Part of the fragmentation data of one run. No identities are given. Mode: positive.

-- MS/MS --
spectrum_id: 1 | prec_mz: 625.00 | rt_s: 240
[133.086, 5%]
[269.093, 7%]
[333.189, 14%]
[347.168, 6%]
[391.194, 4%]
[395.215, 9%]
[481.262, 100%]
[481.484, 3%]
[482.266, 21%]
[483.267, 4%]
[495.241, 7%]
[497.236, 7%]
[507.315, 42%]
[508.318, 11%]
[509.221, 8%]
[565.321, 9%]
[584.439, 3%]
[619.415, 8%]

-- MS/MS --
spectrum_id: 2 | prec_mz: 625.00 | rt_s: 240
[89.060, 3%]
[133.086, 5%]
[269.092, 9%]
[333.188, 7%]
[347.167, 3%]
[395.215, 3%]
[459.279, 3%]
[481.262, 100%]
[481.484, 4%]
[482.266, 21%]
[483.268, 4%]
[495.242, 5%]
[497.236, 7%]
[507.315, 42%]
[508.318, 10%]
[509.221, 5%]
[565.321, 4%]
[619.415, 7%]

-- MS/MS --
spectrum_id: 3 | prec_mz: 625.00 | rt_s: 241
[89.060, 3%]
[133.086, 5%]
[269.092, 12%]
[333.189, 3%]
[343.093, 3%]
[347.168, 3%]
[459.281, 3%]
[481.262, 100%]
[481.484, 4%]
[482.266, 22%]
[483.268, 4%]
[495.242, 4%]
[497.236, 7%]
[507.316, 37%]
[508.319, 10%]
[509.221, 4%]
[619.416, 7%]
[620.418, 2%]

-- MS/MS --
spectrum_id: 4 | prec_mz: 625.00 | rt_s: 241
[89.060, 3%]
[133.085, 6%]
[177.112, 2%]
[269.093, 11%]
[333.189, 2%]
[343.093, 3%]
[347.168, 3%]
[459.280, 4%]
[481.262, 100%]
[482.266, 20%]
[483.273, 3%]
[495.242, 4%]
[497.236, 8%]
[507.315, 31%]
[508.318, 8%]
[509.221, 4%]
[619.415, 8%]
[620.419, 2%]

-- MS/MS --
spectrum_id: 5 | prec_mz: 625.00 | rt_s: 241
[89.060, 3%]
[133.086, 5%]
[177.112, 2%]
[269.092, 6%]
[347.168, 3%]
[355.202, 3%]
[391.195, 2%]
[459.280, 3%]
[481.262, 100%]
[482.267, 16%]
[483.274, 3%]
[495.242, 4%]
[497.236, 7%]
[507.315, 23%]
[508.318, 6%]
[509.221, 4%]
[619.416, 8%]
[620.418, 2%]

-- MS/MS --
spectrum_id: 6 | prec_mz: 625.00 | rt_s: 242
[89.060, 3%]
[120.081, 2%]
[133.085, 6%]
[146.060, 4%]
[269.092, 3%]
[347.168, 3%]
[355.202, 10%]
[391.195, 3%]
[459.280, 3%]
[481.262, 100%]
[482.266, 15%]
[483.266, 3%]
[495.242, 3%]
[497.236, 7%]
[507.315, 21%]
[508.318, 5%]
[509.221, 4%]
[619.415, 7%]

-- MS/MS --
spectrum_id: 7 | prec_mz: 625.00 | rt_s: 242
[89.060, 3%]
[103.054, 3%]
[105.070, 3%]
[120.081, 4%]
[133.086, 6%]
[146.060, 9%]
[355.202, 23%]
[356.206, 5%]
[391.194, 3%]
[459.280, 4%]
[481.262, 100%]
[482.265, 16%]
[495.242, 3%]
[497.236, 9%]
[507.315, 17%]
[508.318, 4%]
[509.221, 3%]
[619.416, 7%]

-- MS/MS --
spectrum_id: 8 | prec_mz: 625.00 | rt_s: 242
[89.060, 4%]
[103.054, 3%]
[105.070, 3%]
[120.081, 6%]
[133.085, 8%]
[146.060, 12%]
[177.113, 3%]
[194.097, 3%]
[355.202, 30%]
[356.205, 7%]
[459.280, 5%]
[481.262, 100%]
[482.267, 15%]
[495.241, 3%]
[497.236, 11%]
[507.316, 10%]
[509.221, 3%]
[619.415, 5%]

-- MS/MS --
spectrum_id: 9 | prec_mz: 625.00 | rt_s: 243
[89.060, 3%]
[103.054, 2%]
[105.070, 2%]
[120.081, 4%]
[133.085, 6%]
[146.060, 9%]
[177.112, 2%]
[355.202, 22%]
[356.205, 6%]
[459.280, 3%]
[481.263, 100%]
[482.267, 18%]
[483.271, 3%]
[495.241, 2%]
[497.236, 8%]
[507.315, 5%]
[509.221, 3%]
[619.415, 2%]

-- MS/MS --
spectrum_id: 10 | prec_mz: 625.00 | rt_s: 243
[89.060, 2%]
[103.054, 2%]
[105.070, 2%]
[120.081, 4%]
[133.085, 4%]
[146.060, 9%]
[355.202, 21%]
[356.205, 6%]
[459.280, 2%]
[481.262, 100%]
[482.266, 19%]
[483.268, 2%]
[495.242, 3%]
[497.236, 5%]
[507.315, 4%]
[509.221, 4%]

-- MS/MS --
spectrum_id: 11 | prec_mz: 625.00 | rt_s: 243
[103.054, 3%]
[105.070, 4%]
[120.081, 6%]
[128.051, 3%]
[133.086, 3%]
[146.060, 15%]
[222.128, 2%]
[250.123, 3%]
[268.134, 3%]
[355.203, 31%]
[356.205, 9%]
[481.263, 100%]
[482.266, 17%]
[483.270, 3%]
[495.242, 3%]
[497.237, 4%]
[507.315, 7%]
[509.221, 6%]

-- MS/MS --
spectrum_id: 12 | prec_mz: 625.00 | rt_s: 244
[103.054, 11%]
[105.070, 13%]
[120.081, 21%]
[128.050, 10%]
[146.060, 50%]
[166.050, 9%]
[166.086, 8%]
[192.066, 8%]
[222.128, 8%]
[250.123, 9%]
[268.133, 11%]
[355.203, 100%]
[356.206, 31%]
[481.262, 76%]
[482.266, 15%]
[507.316, 26%]
[508.318, 6%]
[509.221, 11%]

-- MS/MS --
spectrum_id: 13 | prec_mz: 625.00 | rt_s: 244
[103.055, 10%]
[105.070, 12%]
[120.081, 22%]
[128.051, 10%]
[131.051, 7%]
[146.061, 50%]
[147.065, 6%]
[166.050, 11%]
[166.086, 7%]
[192.066, 8%]
[222.129, 9%]
[250.124, 9%]
[268.134, 11%]
[296.129, 6%]
[355.203, 100%]
[356.206, 31%]
[481.263, 23%]
[507.316, 19%]

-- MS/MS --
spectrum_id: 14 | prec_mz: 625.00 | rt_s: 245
[103.055, 10%]
[105.070, 12%]
[120.081, 22%]
[128.050, 10%]
[131.050, 6%]
[146.060, 49%]
[147.065, 6%]
[166.050, 11%]
[166.086, 8%]
[192.066, 8%]
[222.128, 9%]
[250.123, 9%]
[268.134, 11%]
[296.129, 6%]
[355.203, 100%]
[356.206, 31%]
[481.263, 6%]
[507.316, 10%]

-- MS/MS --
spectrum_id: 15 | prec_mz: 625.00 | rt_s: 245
[103.054, 9%]
[105.070, 11%]
[110.061, 4%]
[120.081, 20%]
[128.050, 10%]
[131.050, 6%]
[146.060, 46%]
[147.065, 6%]
[166.050, 8%]
[166.086, 7%]
[192.066, 8%]
[222.128, 8%]
[250.123, 8%]
[254.118, 5%]
[268.134, 10%]
[296.129, 6%]
[355.202, 100%]
[356.205, 19%]

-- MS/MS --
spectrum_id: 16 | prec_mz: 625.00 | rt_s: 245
[103.055, 10%]
[105.070, 12%]
[110.061, 3%]
[120.081, 21%]
[128.050, 10%]
[131.050, 7%]
[146.061, 47%]
[147.065, 6%]
[166.050, 7%]
[166.086, 8%]
[192.066, 8%]
[222.128, 9%]
[250.123, 9%]
[254.118, 6%]
[268.134, 11%]
[296.129, 6%]
[355.202, 100%]
[356.207, 21%]

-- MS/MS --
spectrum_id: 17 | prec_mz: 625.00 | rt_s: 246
[103.055, 8%]
[105.070, 9%]
[110.061, 3%]
[120.081, 16%]
[128.050, 8%]
[131.050, 5%]
[146.061, 38%]
[147.064, 3%]
[166.050, 5%]
[166.086, 6%]
[192.066, 7%]
[222.128, 7%]
[250.123, 7%]
[254.118, 4%]
[268.134, 8%]
[296.129, 5%]
[355.203, 100%]
[356.205, 21%]

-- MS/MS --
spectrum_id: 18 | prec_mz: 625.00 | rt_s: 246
[103.054, 6%]
[105.070, 7%]
[110.060, 3%]
[120.081, 13%]
[128.050, 6%]
[131.050, 4%]
[146.060, 28%]
[147.064, 4%]
[166.050, 6%]
[166.086, 5%]
[192.066, 5%]
[222.128, 5%]
[250.123, 5%]
[254.118, 3%]
[268.134, 7%]
[296.129, 4%]
[355.202, 100%]
[356.205, 22%]

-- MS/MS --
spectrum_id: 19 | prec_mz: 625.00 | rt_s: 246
[103.054, 5%]
[105.070, 6%]
[110.061, 4%]
[120.081, 11%]
[128.050, 5%]
[131.050, 3%]
[146.060, 25%]
[147.064, 3%]
[166.050, 8%]
[166.086, 4%]
[192.066, 4%]
[222.128, 4%]
[250.123, 5%]
[254.118, 3%]
[268.134, 5%]
[296.129, 3%]
[355.202, 100%]
[356.206, 23%]

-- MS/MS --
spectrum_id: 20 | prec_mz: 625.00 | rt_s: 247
[95.047, 8%]
[103.055, 8%]
[105.070, 10%]
[110.061, 10%]
[120.081, 18%]
[128.051, 8%]
[146.060, 40%]
[151.027, 6%]
[166.050, 20%]
[166.086, 6%]
[192.066, 6%]
[222.128, 7%]
[250.123, 7%]
[268.134, 9%]
[355.202, 100%]
[356.206, 25%]
[439.198, 9%]
[565.299, 9%]

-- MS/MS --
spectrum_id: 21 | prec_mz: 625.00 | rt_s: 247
[103.054, 8%]
[105.070, 11%]
[110.061, 12%]
[120.081, 18%]
[146.060, 36%]
[166.050, 28%]
[265.087, 12%]
[296.201, 11%]
[355.202, 100%]
[356.206, 23%]
[391.195, 8%]
[439.198, 33%]
[440.201, 9%]
[494.285, 10%]
[565.299, 25%]
[593.243, 8%]
[606.384, 8%]
[619.415, 15%]

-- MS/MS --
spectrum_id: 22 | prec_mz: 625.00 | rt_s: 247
[91.055, 13%]
[120.081, 21%]
[146.061, 30%]
[166.051, 27%]
[265.087, 36%]
[296.202, 34%]
[312.195, 13%]
[355.203, 78%]
[356.207, 18%]
[391.195, 16%]
[439.199, 100%]
[440.202, 26%]
[494.285, 20%]
[506.285, 15%]
[565.297, 71%]
[593.243, 21%]
[606.385, 23%]
[619.415, 23%]

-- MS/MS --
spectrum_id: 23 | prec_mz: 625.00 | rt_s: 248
[91.054, 13%]
[120.081, 15%]
[146.061, 15%]
[201.049, 13%]
[265.087, 36%]
[296.202, 31%]
[312.196, 21%]
[355.203, 32%]
[391.196, 13%]
[439.198, 100%]
[440.201, 25%]
[461.272, 15%]
[494.284, 15%]
[506.285, 17%]
[565.293, 80%]
[566.294, 18%]
[593.242, 28%]
[606.383, 28%]

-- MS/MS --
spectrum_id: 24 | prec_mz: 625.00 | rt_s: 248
[84.960, 17%]
[114.093, 18%]
[120.082, 22%]
[265.087, 35%]
[296.202, 28%]
[312.196, 51%]
[340.228, 19%]
[355.204, 26%]
[439.198, 100%]
[440.201, 25%]
[461.273, 31%]
[494.285, 19%]
[506.285, 19%]
[565.293, 94%]
[566.286, 18%]
[579.263, 17%]
[593.242, 49%]
[606.384, 52%]

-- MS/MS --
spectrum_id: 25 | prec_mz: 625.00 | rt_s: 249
[91.055, 29%]
[114.092, 27%]
[120.081, 30%]
[201.048, 30%]
[265.089, 28%]
[279.095, 26%]
[303.179, 24%]
[312.196, 100%]
[338.212, 28%]
[340.228, 56%]
[355.203, 26%]
[391.197, 26%]
[439.198, 71%]
[461.274, 54%]
[475.325, 34%]
[565.292, 75%]
[593.243, 64%]
[606.383, 83%]

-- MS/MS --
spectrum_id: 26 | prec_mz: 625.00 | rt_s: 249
[84.960, 26%]
[91.055, 31%]
[120.081, 28%]
[201.048, 30%]
[279.095, 29%]
[303.178, 29%]
[312.196, 100%]
[340.228, 87%]
[355.203, 24%]
[391.195, 30%]
[439.197, 29%]
[461.273, 41%]
[475.326, 41%]
[565.318, 35%]
[593.242, 38%]
[606.383, 77%]
[607.387, 25%]
[618.385, 27%]

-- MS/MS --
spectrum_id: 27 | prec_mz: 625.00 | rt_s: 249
[84.960, 23%]
[91.055, 25%]
[112.113, 22%]
[120.082, 27%]
[201.048, 24%]
[279.095, 24%]
[303.178, 24%]
[312.197, 88%]
[328.192, 28%]
[340.228, 100%]
[391.196, 23%]
[461.274, 25%]
[475.326, 26%]
[494.284, 25%]
[525.289, 38%]
[565.320, 37%]
[606.384, 60%]
[618.384, 26%]

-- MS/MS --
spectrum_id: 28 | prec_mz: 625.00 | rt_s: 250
[91.055, 17%]
[112.112, 16%]
[120.081, 18%]
[312.195, 73%]
[328.191, 22%]
[340.227, 81%]
[341.231, 20%]
[366.263, 20%]
[465.305, 16%]
[494.283, 21%]
[506.284, 16%]
[525.288, 100%]
[526.292, 23%]
[539.268, 20%]
[553.247, 27%]
[565.321, 46%]
[606.383, 32%]
[618.383, 17%]

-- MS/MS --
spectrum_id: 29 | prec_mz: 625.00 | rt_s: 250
[120.082, 6%]
[133.087, 7%]
[279.095, 6%]
[312.196, 26%]
[328.191, 7%]
[340.228, 32%]
[341.231, 8%]
[366.264, 10%]
[465.305, 7%]
[494.285, 9%]
[506.284, 7%]
[525.288, 100%]
[526.292, 23%]
[539.268, 13%]
[541.263, 9%]
[553.248, 13%]
[565.320, 19%]
[606.383, 9%]

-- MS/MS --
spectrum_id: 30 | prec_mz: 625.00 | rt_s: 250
[133.087, 6%]
[149.024, 3%]
[303.179, 3%]
[312.196, 9%]
[340.228, 15%]
[341.232, 4%]
[366.264, 5%]
[391.195, 3%]
[494.283, 4%]
[503.306, 4%]
[525.288, 100%]
[526.292, 22%]
[527.293, 4%]
[539.267, 8%]
[541.263, 8%]
[553.247, 8%]
[565.321, 6%]
[606.384, 4%]

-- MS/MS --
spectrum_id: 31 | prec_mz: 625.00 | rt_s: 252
[89.060, 2%]
[133.086, 6%]
[177.112, 2%]
[340.228, 11%]
[341.231, 2%]
[366.264, 5%]
[377.215, 3%]
[391.194, 3%]
[435.220, 3%]
[503.307, 4%]
[525.288, 100%]
[525.520, 4%]
[526.292, 23%]
[527.294, 4%]
[539.268, 4%]
[541.262, 8%]
[553.246, 4%]

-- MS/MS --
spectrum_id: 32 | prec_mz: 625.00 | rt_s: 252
[89.060, 3%]
[133.087, 6%]
[177.112, 2%]
[340.228, 18%]
[341.231, 4%]
[366.264, 3%]
[377.215, 4%]
[391.193, 3%]
[435.220, 3%]
[503.307, 4%]
[525.288, 100%]
[526.294, 17%]
[527.298, 3%]
[539.268, 3%]
[541.262, 9%]
[553.247, 4%]

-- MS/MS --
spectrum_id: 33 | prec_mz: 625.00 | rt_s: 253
[89.060, 3%]
[133.087, 7%]
[177.112, 3%]
[340.228, 19%]
[341.231, 4%]
[377.215, 4%]
[391.194, 3%]
[435.221, 2%]
[503.307, 5%]
[525.288, 100%]
[526.293, 17%]
[527.295, 3%]
[539.268, 3%]
[541.262, 11%]
[542.266, 2%]
[553.247, 3%]

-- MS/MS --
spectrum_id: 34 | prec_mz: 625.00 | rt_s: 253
[89.060, 4%]
[133.086, 7%]
[177.112, 3%]
[340.227, 9%]
[377.215, 4%]
[391.194, 2%]
[503.306, 6%]
[525.288, 100%]
[526.291, 19%]
[527.297, 5%]
[539.268, 2%]
[541.262, 11%]
[542.265, 2%]
[553.246, 2%]

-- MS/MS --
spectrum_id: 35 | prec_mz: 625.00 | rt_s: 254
[89.060, 3%]
[133.087, 6%]
[310.180, 3%]
[311.183, 3%]
[377.215, 8%]
[391.194, 7%]
[435.220, 4%]
[503.306, 4%]
[525.288, 100%]
[525.520, 4%]
[526.292, 22%]
[527.293, 4%]
[539.267, 7%]
[541.262, 8%]
[553.247, 17%]
[554.250, 4%]
[620.399, 8%]
[621.401, 3%]

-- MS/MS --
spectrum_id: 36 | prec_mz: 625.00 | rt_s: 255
[133.087, 7%]
[149.024, 4%]
[310.179, 8%]
[311.182, 7%]
[377.215, 18%]
[391.194, 20%]
[405.175, 5%]
[421.241, 9%]
[435.220, 9%]
[525.288, 100%]
[526.292, 22%]
[539.268, 9%]
[541.262, 8%]
[553.247, 30%]
[554.250, 6%]
[593.352, 5%]
[620.399, 22%]
[621.402, 7%]

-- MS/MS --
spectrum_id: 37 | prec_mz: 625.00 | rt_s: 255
[149.024, 23%]
[201.049, 14%]
[279.095, 14%]
[310.180, 22%]
[311.182, 22%]
[377.215, 79%]
[391.195, 78%]
[405.176, 19%]
[421.241, 48%]
[435.221, 30%]
[475.327, 14%]
[525.288, 100%]
[526.293, 22%]
[553.247, 51%]
[593.352, 23%]
[609.311, 20%]
[620.400, 78%]
[621.402, 25%]

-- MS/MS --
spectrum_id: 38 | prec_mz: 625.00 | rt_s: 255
[149.024, 43%]
[310.179, 18%]
[311.182, 15%]
[377.215, 100%]
[378.219, 17%]
[391.194, 64%]
[405.174, 18%]
[421.240, 45%]
[435.220, 27%]
[475.325, 20%]
[506.284, 16%]
[508.300, 16%]
[525.288, 24%]
[553.248, 16%]
[593.352, 26%]
[609.310, 24%]
[620.399, 79%]
[621.402, 25%]

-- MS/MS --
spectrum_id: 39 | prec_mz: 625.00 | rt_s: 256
[91.055, 15%]
[121.029, 25%]
[149.024, 68%]
[204.981, 20%]
[335.136, 16%]
[377.215, 100%]
[378.219, 17%]
[391.194, 51%]
[405.175, 17%]
[421.241, 30%]
[435.221, 19%]
[475.326, 25%]
[506.284, 17%]
[508.300, 20%]
[593.351, 23%]
[609.310, 28%]
[620.399, 99%]
[621.402, 32%]

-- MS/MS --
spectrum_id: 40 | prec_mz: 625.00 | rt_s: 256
[120.081, 15%]
[121.029, 24%]
[133.065, 10%]
[144.082, 11%]
[149.024, 70%]
[204.981, 23%]
[335.139, 11%]
[365.123, 13%]
[377.214, 55%]
[391.194, 30%]
[405.175, 11%]
[475.325, 19%]
[506.283, 11%]
[508.300, 18%]
[593.352, 16%]
[609.309, 23%]
[620.399, 100%]
[621.402, 33%]

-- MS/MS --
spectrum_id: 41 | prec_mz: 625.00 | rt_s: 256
[120.082, 11%]
[121.029, 22%]
[144.081, 10%]
[149.024, 65%]
[204.981, 20%]
[207.066, 9%]
[335.139, 10%]
[357.019, 10%]
[365.121, 19%]
[377.215, 33%]
[391.194, 26%]
[475.326, 11%]
[506.285, 11%]
[508.300, 17%]
[593.352, 13%]
[609.309, 21%]
[620.400, 100%]
[621.402, 32%]

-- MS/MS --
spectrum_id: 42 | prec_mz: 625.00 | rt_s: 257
[120.081, 9%]
[121.028, 21%]
[144.081, 10%]
[149.024, 59%]
[204.981, 19%]
[335.140, 11%]
[357.018, 9%]
[365.121, 26%]
[377.215, 28%]
[391.194, 26%]
[429.050, 10%]
[475.325, 9%]
[506.284, 9%]
[508.299, 16%]
[593.351, 11%]
[609.310, 20%]
[620.399, 100%]
[621.402, 33%]

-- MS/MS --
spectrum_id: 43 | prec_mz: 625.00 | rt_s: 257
[121.029, 22%]
[130.065, 11%]
[133.065, 10%]
[144.082, 14%]
[149.024, 62%]
[204.981, 20%]
[311.183, 9%]
[335.138, 16%]
[357.019, 11%]
[365.121, 33%]
[377.215, 33%]
[391.194, 26%]
[429.050, 12%]
[475.326, 10%]
[508.299, 19%]
[609.311, 26%]
[620.400, 100%]
[621.403, 32%]

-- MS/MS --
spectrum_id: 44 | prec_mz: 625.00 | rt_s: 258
[121.029, 28%]
[130.065, 16%]
[144.081, 20%]
[149.023, 82%]
[204.981, 26%]
[207.066, 12%]
[335.138, 22%]
[357.019, 15%]
[365.120, 40%]
[377.214, 36%]
[385.972, 12%]
[391.193, 19%]
[429.050, 17%]
[475.325, 15%]
[508.299, 32%]
[609.309, 32%]
[620.399, 100%]
[621.402, 31%]

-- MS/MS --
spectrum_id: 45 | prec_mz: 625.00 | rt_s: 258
[121.029, 32%]
[130.065, 14%]
[144.081, 20%]
[149.024, 89%]
[204.981, 28%]
[207.066, 13%]
[335.139, 23%]
[357.019, 17%]
[363.069, 13%]
[365.121, 43%]
[377.215, 23%]
[429.050, 18%]
[475.325, 18%]
[508.300, 55%]
[509.302, 14%]
[609.309, 28%]
[620.399, 100%]
[621.402, 32%]

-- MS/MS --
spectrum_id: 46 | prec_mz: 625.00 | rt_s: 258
[121.029, 22%]
[144.081, 9%]
[149.024, 64%]
[204.981, 20%]
[207.066, 10%]
[311.183, 11%]
[335.138, 11%]
[357.019, 11%]
[363.069, 12%]
[365.121, 33%]
[377.214, 10%]
[429.049, 12%]
[475.325, 17%]
[508.300, 56%]
[509.302, 14%]
[609.310, 12%]
[620.400, 100%]
[621.403, 33%]

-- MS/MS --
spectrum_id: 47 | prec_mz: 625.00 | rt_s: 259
[114.092, 5%]
[121.029, 14%]
[149.024, 39%]
[204.981, 11%]
[207.066, 6%]
[248.165, 6%]
[260.201, 5%]
[311.183, 11%]
[357.019, 5%]
[363.069, 7%]
[365.121, 26%]
[429.049, 5%]
[475.325, 19%]
[508.300, 41%]
[509.303, 10%]
[620.399, 100%]
[621.403, 33%]
[622.404, 7%]

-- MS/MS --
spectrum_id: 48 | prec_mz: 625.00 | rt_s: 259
[114.092, 5%]
[121.029, 8%]
[149.024, 22%]
[204.981, 6%]
[248.165, 8%]
[260.201, 8%]
[311.183, 11%]
[365.121, 33%]
[366.126, 6%]
[435.221, 6%]
[475.325, 27%]
[476.328, 7%]
[508.299, 32%]
[509.302, 9%]
[598.419, 6%]
[620.399, 100%]
[621.403, 32%]
[622.404, 7%]

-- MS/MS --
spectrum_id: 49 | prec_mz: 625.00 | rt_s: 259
[148.076, 11%]
[149.024, 11%]
[151.076, 7%]
[248.165, 10%]
[260.201, 12%]
[311.183, 12%]
[365.121, 59%]
[366.125, 10%]
[435.221, 7%]
[475.326, 39%]
[476.330, 10%]
[508.300, 29%]
[509.303, 7%]
[569.314, 9%]
[598.418, 7%]
[620.400, 100%]
[621.403, 33%]
[622.404, 6%]

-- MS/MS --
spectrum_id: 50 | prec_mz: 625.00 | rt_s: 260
[133.054, 7%]
[148.075, 17%]
[149.023, 7%]
[151.075, 10%]
[207.138, 10%]
[248.165, 8%]
[260.201, 12%]
[311.184, 9%]
[365.121, 89%]
[366.125, 14%]
[475.325, 36%]
[476.329, 9%]
[508.299, 29%]
[509.302, 7%]
[569.314, 34%]
[570.317, 8%]
[620.399, 100%]
[621.402, 32%]

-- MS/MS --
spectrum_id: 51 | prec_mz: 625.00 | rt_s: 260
[133.054, 7%]
[148.076, 19%]
[149.024, 7%]
[151.075, 14%]
[207.138, 13%]
[311.183, 9%]
[365.121, 83%]
[366.125, 13%]
[475.326, 23%]
[508.300, 38%]
[509.301, 10%]
[569.314, 89%]
[570.317, 22%]
[583.295, 8%]
[585.289, 8%]
[597.273, 7%]
[620.400, 100%]
[621.403, 33%]

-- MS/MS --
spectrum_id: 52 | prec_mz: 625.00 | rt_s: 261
[133.088, 6%]
[148.076, 13%]
[151.076, 8%]
[204.981, 6%]
[207.139, 7%]
[311.183, 7%]
[312.195, 6%]
[365.121, 31%]
[475.325, 7%]
[508.300, 36%]
[509.302, 9%]
[569.315, 100%]
[570.318, 25%]
[583.294, 6%]
[585.288, 9%]
[597.274, 6%]
[620.399, 57%]
[621.402, 19%]

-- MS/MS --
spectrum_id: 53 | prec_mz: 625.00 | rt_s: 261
[133.087, 5%]
[148.076, 10%]
[149.024, 4%]
[204.981, 5%]
[311.183, 6%]
[312.195, 6%]
[365.121, 9%]
[508.300, 31%]
[509.302, 8%]
[547.334, 4%]
[569.315, 100%]
[570.318, 25%]
[571.321, 6%]
[583.294, 4%]
[585.289, 10%]
[597.273, 5%]
[620.400, 37%]
[621.403, 12%]

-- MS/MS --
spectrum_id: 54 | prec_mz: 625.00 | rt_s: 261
[133.053, 4%]
[133.087, 5%]
[148.076, 12%]
[149.023, 4%]
[204.981, 5%]
[311.183, 6%]
[312.195, 7%]
[508.299, 24%]
[509.302, 6%]
[547.332, 4%]
[569.314, 100%]
[570.318, 25%]
[571.320, 5%]
[583.294, 4%]
[585.289, 10%]
[597.273, 5%]
[620.399, 29%]
[621.403, 9%]

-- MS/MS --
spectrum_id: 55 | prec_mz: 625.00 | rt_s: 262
[133.053, 5%]
[133.087, 5%]
[148.076, 14%]
[149.024, 5%]
[204.981, 5%]
[311.183, 6%]
[312.195, 6%]
[508.300, 16%]
[509.302, 4%]
[547.332, 4%]
[569.315, 100%]
[570.318, 25%]
[571.320, 6%]
[583.294, 4%]
[585.288, 10%]
[597.273, 5%]
[620.400, 27%]
[621.402, 9%]

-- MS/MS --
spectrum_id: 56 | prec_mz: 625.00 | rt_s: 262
[133.087, 5%]
[148.076, 10%]
[149.023, 5%]
[204.981, 6%]
[311.183, 6%]
[312.193, 4%]
[414.333, 4%]
[508.299, 11%]
[547.332, 4%]
[569.314, 100%]
[569.555, 4%]
[570.317, 26%]
[571.320, 6%]
[583.293, 4%]
[585.288, 11%]
[597.272, 5%]
[620.399, 26%]
[621.402, 8%]

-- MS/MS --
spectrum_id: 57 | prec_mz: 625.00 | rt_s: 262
[133.087, 7%]
[148.075, 5%]
[149.024, 6%]
[204.981, 7%]
[311.183, 6%]
[338.212, 4%]
[508.299, 13%]
[509.302, 3%]
[547.332, 6%]
[569.314, 100%]
[570.318, 25%]
[571.327, 4%]
[583.294, 3%]
[585.288, 16%]
[586.292, 4%]
[597.273, 4%]
[620.399, 24%]
[621.403, 7%]

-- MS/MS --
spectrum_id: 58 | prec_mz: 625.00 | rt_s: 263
[89.060, 3%]
[133.087, 7%]
[149.024, 3%]
[177.113, 3%]
[204.982, 4%]
[311.183, 3%]
[508.300, 9%]
[509.302, 2%]
[547.333, 6%]
[569.315, 100%]
[570.319, 21%]
[571.323, 4%]
[583.294, 2%]
[585.289, 15%]
[586.293, 4%]
[597.273, 2%]
[620.399, 10%]
[621.403, 3%]

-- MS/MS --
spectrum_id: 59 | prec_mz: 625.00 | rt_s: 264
[133.087, 6%]
[184.133, 10%]
[198.129, 5%]
[199.136, 6%]
[208.113, 6%]
[256.170, 7%]
[311.184, 7%]
[508.300, 5%]
[547.331, 5%]
[569.315, 100%]
[570.318, 24%]
[571.320, 5%]
[583.294, 9%]
[585.288, 9%]
[597.274, 24%]
[598.278, 6%]
[620.399, 19%]
[621.403, 6%]

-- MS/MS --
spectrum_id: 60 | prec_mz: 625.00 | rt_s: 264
[166.123, 21%]
[184.133, 41%]
[208.113, 24%]
[256.170, 10%]
[284.223, 19%]
[311.183, 22%]
[363.069, 14%]
[421.241, 17%]
[435.221, 14%]
[479.247, 12%]
[569.315, 100%]
[570.318, 25%]
[583.294, 12%]
[593.354, 11%]
[597.273, 53%]
[598.277, 13%]
[620.399, 39%]
[621.401, 12%]

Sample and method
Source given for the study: cover crops
Run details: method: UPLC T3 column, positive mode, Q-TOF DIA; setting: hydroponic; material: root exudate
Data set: CoverCrop RootExudates LCMS/MS DIA
Keywords: cover crops, root exudates
